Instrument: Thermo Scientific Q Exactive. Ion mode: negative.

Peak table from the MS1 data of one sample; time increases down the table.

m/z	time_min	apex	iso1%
248.080	6.40	4.9e4	-
257.240	6.40	4.3e4	-
283.113	6.40	1.9e4	-
178.051	6.40	1.4e4	-
321.211	6.40	1.3e4	-
380.906	6.40	1.2e4	-
255.105	6.43	3.6e4	-
395.390	6.43	2.5e4	-
118.976	6.43	2.0e4	-
249.150	6.43	1.8e4	-
244.906	6.43	1.6e4	-
197.155	6.43	1.4e4	-
99.020	6.45	2.9e4	-
130.041	6.45	1.4e4	-
129.031	6.45	1.3e4	-
112.015	6.45	1.3e4	-
212.075	6.45	1.2e4	-
197.049	6.45	1.2e4	-
297.280	6.48	2.1e4	-
487.328	6.48	2.1e4	-
207.139	6.48	1.7e4	-
151.051	6.48	1.6e4	-
186.158	6.48	1.3e4	-
83.050	6.48	1.3e4	-
147.028	6.48	1.3e4	-
214.190	6.48	1.2e4	-
311.296	6.50	4.8e4	-
309.280	6.50	2.3e4	-
356.172	6.50	2.1e4	-
330.919	6.50	2.0e4	-
155.035	6.50	1.8e4	-
341.270	6.50	1.6e4	-
126.996	6.50	1.4e4	-
234.981	6.50	1.1e4	-
156.057	6.53	2.2e4	-
138.013	6.53	1.2e4	-
166.062	6.55	5.0e4	-
221.155	6.55	3.9e4	-
236.106	6.55	3.9e4	-
143.008	6.55	1.9e4	-
187.107	6.55	1.5e4	-
200.050	6.55	1.3e4	-
339.327	6.58	2.8e4	-
215.052	6.58	2.5e4	-
299.259	6.58	2.5e4	-
270.216	6.58	2.1e4	-
241.181	6.58	2.0e4	-
283.417	6.58	2.0e4	-
255.197	6.58	2.0e4	-
166.957	6.58	1.8e4	-
105.960	6.58	1.6e4	-
295.265	6.58	1.6e4	-
118.970	6.58	1.5e4	-
369.301	6.58	1.5e4	-
337.206	6.58	1.3e4	-
195.139	6.58	1.3e4	-
232.925	6.58	1.3e4	-
164.978	6.58	1.3e4	-
206.163	6.58	1.2e4	-
255.364	6.60	3.7e4	-
277.145	6.60	2.1e4	-
225.912	6.60	2.0e4	-
353.343	6.60	1.9e4	-
133.992	6.60	1.6e4	-
283.228	6.60	1.5e4	-
73.049	6.60	1.2e4	-
307.265	6.60	1.2e4	-
242.221	6.63	5.4e4	-
156.955	6.63	2.4e4	-
225.150	6.63	1.3e4	-
234.150	6.63	1.2e4	-
165.019	6.63	1.1e4	-
227.165	6.65	3.3e4	-
203.000	6.65	2.2e4	-
140.978	6.65	2.1e4	-
216.880	6.65	1.5e4	-
271.228	6.68	5.3e4	-
294.180	6.68	5.0e4	-
121.944	6.68	4.9e4	-
346.260	6.68	4.1e4	-
255.365	6.68	2.9e4	-
299.202	6.68	2.5e4	-
173.046	6.68	1.7e4	-
183.139	6.68	1.7e4	-
137.061	6.68	1.4e4	-
151.076	6.70	1.7e4	-
140.964	6.73	2.9e4	-
223.134	6.73	2.2e4	-
256.913	6.73	1.4e4	-
227.104	6.75	5.7e4	-
153.039	6.75	2.9e4	-
283.192	6.75	2.9e4	-
243.197	6.75	2.1e4	-
176.976	6.75	1.9e4	-
311.223	6.75	1.8e4	-
255.161	6.75	1.5e4	-
92.928	6.78	5.6e4	-
213.150	6.78	3.9e4	-
194.057	6.78	3.4e4	-
178.963	6.78	3.4e4	-
